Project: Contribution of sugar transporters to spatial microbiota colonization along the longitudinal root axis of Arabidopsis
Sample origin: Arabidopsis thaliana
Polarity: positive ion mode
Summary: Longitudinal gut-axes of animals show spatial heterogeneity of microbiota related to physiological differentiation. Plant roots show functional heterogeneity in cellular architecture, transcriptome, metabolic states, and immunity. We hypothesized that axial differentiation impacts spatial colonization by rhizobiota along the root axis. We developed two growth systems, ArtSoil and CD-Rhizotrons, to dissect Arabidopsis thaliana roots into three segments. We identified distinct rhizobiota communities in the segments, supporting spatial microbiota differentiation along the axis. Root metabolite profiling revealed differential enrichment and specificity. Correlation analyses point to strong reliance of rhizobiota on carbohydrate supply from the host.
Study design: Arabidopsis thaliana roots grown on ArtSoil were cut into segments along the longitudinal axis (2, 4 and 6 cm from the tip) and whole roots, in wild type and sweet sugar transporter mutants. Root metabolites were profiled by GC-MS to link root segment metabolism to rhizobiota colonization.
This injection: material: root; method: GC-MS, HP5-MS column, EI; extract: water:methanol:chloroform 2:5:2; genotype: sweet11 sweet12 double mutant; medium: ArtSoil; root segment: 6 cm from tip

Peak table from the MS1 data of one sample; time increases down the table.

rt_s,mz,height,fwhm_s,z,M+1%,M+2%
847,231.0,2.2e3,3,-,-,-
847,292.1,5.9e3,2,-,-,-
847,333.1,5.7e3,2,1,31,16
847,305.1,2.2e3,3,-,-,-
847,293.1,2.2e3,2,-,-,-
852,316.1,2.4e3,2,-,-,-
852,173.0,1.8e3,3,-,-,-
857,189.0,3.3e3,3,-,-,-
857,143.0,2.9e3,3,-,-,-
857,200.0,1.8e3,2,-,-,-
857,244.1,1.7e3,5,-,-,-
857,157.0,1.3e4,2,1,17,12
857,133.0,1.2e4,3,-,-,-
857,316.1,1.1e4,2,1,27,15
857,103.0,7.3e3,4,1,16,-
857,204.1,4.8e3,3,-,-,-
857,89.0,4.0e3,3,-,-,-
857,205.1,3.7e3,6,-,-,-
857,231.1,2.9e3,3,-,-,-
857,101.0,2.7e3,4,-,-,-
857,110.0,2.4e3,3,-,-,-
857,116.0,2.2e3,4,-,-,-
857,319.1,1.9e3,3,1,28,-
857,217.1,9.5e3,6,-,-,-
857,129.0,6.9e3,6,-,-,-
857,117.0,5.5e3,4,-,-,-
857,361.1,3.3e3,2,1,38,29
857,172.0,2.2e3,3,-,-,-
858,218.1,3.4e3,4,-,-,-
858,191.0,3.4e3,4,-,-,-
859,275.0,1.6e3,2,-,-,-
859,160.0,2.0e3,2,-,-,-
860,308.1,6.9e3,2,1,22,7
862,264.1,5.5e3,2,-,-,-
862,265.0,1.8e3,3,-,-,-
862,279.1,1.8e3,2,-,-,-
863,281.0,7.1e3,2,1,29,20
863,295.1,7.4e3,2,1,31,23
863,242.0,3.7e3,2,-,-,-
863,369.1,3.6e3,2,1,36,19
863,159.0,2.0e3,2,-,-,-
864,207.0,1.0e4,2,1,25,13
864,219.0,2.7e3,3,-,-,-
864,175.0,2.5e3,2,-,-,-
864,355.0,2.4e3,2,1,28,-
864,335.1,3.9e3,2,-,-,-
864,243.1,3.1e3,3,-,-,-
864,271.0,2.2e3,2,-,-,-
864,257.0,2.1e3,8,-,-,-
867,327.0,1.8e3,2,-,-,-
867,228.1,2.0e3,2,-,-,-
868,241.0,1.7e3,3,-,-,-
869,204.0,5.8e3,2,-,-,-
869,110.0,4.0e3,2,-,-,-
869,361.1,3.5e3,2,1,39,19
869,243.0,1.8e3,2,-,-,-
869,331.2,3.2e3,2,-,-,-
870,316.0,1.6e3,2,-,-,-
872,89.0,9.1e3,2,-,-,-
872,190.0,6.7e3,2,-,-,-
872,72.1,4.8e3,3,-,-,-
872,177.0,3.3e3,2,1,17,-
872,276.1,3.2e3,2,-,-,-
872,333.1,3.2e3,2,-,-,-
872,350.1,2.5e3,2,1,38,22
872,204.1,1.4e4,2,-,-,-
872,172.1,1.2e4,2,-,-,-
872,173.1,1.2e4,2,-,-,-
872,335.2,1.1e4,2,1,33,16
872,201.1,8.4e3,2,-,-,-
872,202.1,7.1e3,2,-,-,-
872,291.1,6.9e3,2,-,-,-
872,262.1,4.6e3,2,-,-,-
872,163.0,4.4e3,2,1,18,19
872,334.2,4.4e3,2,-,-,-
872,175.0,4.3e3,2,-,-,-
872,101.0,4.1e3,2,-,-,-
872,256.1,3.9e3,2,-,-,-
872,84.0,3.9e3,2,-,-,-
872,203.1,3.8e3,2,-,-,-
872,143.0,3.7e3,2,-,-,-
872,174.0,3.1e3,2,-,-,-
872,142.0,2.9e3,3,-,-,-
872,232.1,2.8e3,2,-,-,-
872,318.1,2.8e3,2,-,-,-
872,330.1,2.3e3,2,-,-,-
872,246.1,1.9e3,2,-,-,-
872,215.0,1.8e3,2,-,-,-
872,303.1,1.7e3,2,-,-,-
872,161.0,1.6e3,2,-,-,-
872,129.0,1.3e4,2,-,-,-
872,263.1,8.9e3,2,1,27,20
872,231.1,7.0e3,2,-,-,-
872,221.1,6.0e3,2,1,23,19
872,216.1,4.0e3,2,-,-,-
872,244.1,3.7e3,2,-,-,-
872,114.0,3.6e3,2,-,-,-
872,230.1,3.3e3,2,-,-,-
872,214.1,2.7e3,2,-,-,-
872,319.1,2.7e3,2,-,-,-
872,288.1,2.6e3,3,-,-,-
872,302.1,2.5e3,2,-,-,-
872,235.1,2.3e3,2,1,28,19
872,145.0,2.6e3,2,-,-,-
875,306.1,4.7e3,3,-,-,-
875,292.1,1.5e4,2,1,31,14
875,247.1,1.3e4,2,1,23,12
875,305.1,1.2e4,2,-,-,-
875,345.1,2.4e3,2,-,-,-
875,233.0,2.2e3,2,-,-,-
875,220.1,7.4e3,2,-,-,-
875,435.2,3.5e3,2,1,41,-
875,301.1,2.2e3,2,-,-,-
875,406.1,1.8e3,3,-,-,-
876,157.0,1.2e4,2,-,-,-
876,129.0,1.2e4,3,-,-,-
876,365.2,6.8e3,3,-,-,-
876,159.0,6.7e3,2,-,-,-
876,143.0,6.0e3,3,-,-,-
876,115.0,5.7e3,2,-,-,-
876,215.1,4.1e3,2,-,-,-
876,361.1,3.0e3,2,1,27,21
876,271.0,2.4e3,2,-,-,-
876,375.1,2.2e3,2,-,-,-
876,113.0,2.1e3,3,-,-,-
876,87.0,2.0e3,3,-,-,-
876,144.0,1.9e3,3,-,-,-
876,222.0,1.9e3,3,-,-,-
876,169.0,1.9e3,2,-,-,-
876,285.0,1.9e3,2,-,-,-
876,204.1,1.5e4,3,-,-,-
876,245.1,1.5e4,2,-,-,-
876,330.1,1.5e4,2,-,-,-
876,117.0,1.5e4,3,-,-,-
876,130.0,1.4e4,2,-,-,-
876,172.1,1.3e4,2,-,-,-
876,258.1,1.1e4,1,-,-,-
876,72.0,1.1e4,2,-,-,-
876,317.1,9.0e3,2,-,-,-
876,101.0,8.4e3,2,-,-,-
876,116.0,7.8e3,2,-,-,-
876,132.0,7.4e3,2,-,-,-
876,335.1,7.2e3,3,-,-,-
876,99.0,7.1e3,2,-,-,-
876,259.1,6.4e3,2,-,-,-
876,203.1,6.3e3,2,-,-,-
876,303.1,6.2e3,2,-,-,-
876,102.0,6.0e3,2,-,-,-
876,246.1,5.6e3,2,-,-,-
876,242.0,5.0e3,2,-,-,-
876,175.0,4.8e3,3,-,-,-
876,359.1,4.6e3,2,1,32,-
876,229.1,4.5e3,2,-,-,-
876,216.1,4.4e3,3,-,-,-
876,186.1,4.1e3,2,-,-,-
876,86.0,3.9e3,2,-,-,-
876,230.0,3.8e3,2,-,-,-
876,315.1,3.7e3,1,-,-,-
876,289.1,3.3e3,2,-,-,-
876,135.0,3.3e3,3,-,-,-
876,70.0,2.7e3,2,-,-,-
876,314.1,2.7e3,2,-,-,-
876,85.0,2.6e3,3,-,-,-
876,145.0,2.4e3,3,-,-,-
876,141.0,2.4e3,2,-,-,-
876,185.0,2.4e3,2,-,-,-
876,232.0,2.3e3,3,-,-,-
876,214.0,2.2e3,2,-,-,-
876,466.2,2.1e3,3,1,49,26
876,71.0,2.0e3,3,-,-,-
876,197.0,1.9e3,2,-,-,-
876,270.0,1.8e3,3,-,-,-
876,341.0,1.7e3,2,-,-,-
876,356.1,1.4e4,2,-,-,-
876,190.1,1.3e4,2,-,-,-
876,191.1,1.2e4,3,-,-,-
876,174.0,1.2e4,2,-,-,-
876,202.1,1.0e4,2,-,-,-
876,358.1,7.4e3,2,-,-,-
876,318.1,5.4e3,2,-,-,-
876,158.0,5.3e3,2,-,-,-
876,288.1,5.2e3,2,-,-,-
876,260.1,4.8e3,2,-,-,-
876,302.1,3.6e3,2,-,-,-
876,257.0,3.0e3,2,-,-,-
876,329.1,3.0e3,2,-,-,-
876,200.0,2.8e3,2,-,-,-
876,199.0,2.3e3,2,-,-,-
876,155.0,2.2e3,2,-,-,-
876,304.1,2.2e3,2,-,-,-
876,228.0,2.1e3,2,-,-,-
876,156.0,2.0e3,2,-,-,-
876,177.0,1.9e3,4,-,-,-
876,176.0,1.6e3,2,-,-,-
876,263.1,9.0e3,2,-,-,-
876,84.0,6.9e3,3,-,-,-
876,118.0,2.8e3,3,-,-,-
876,128.0,2.1e3,3,-,-,-
876,241.0,1.7e3,2,-,-,-
876,262.1,1.5e4,3,-,-,-
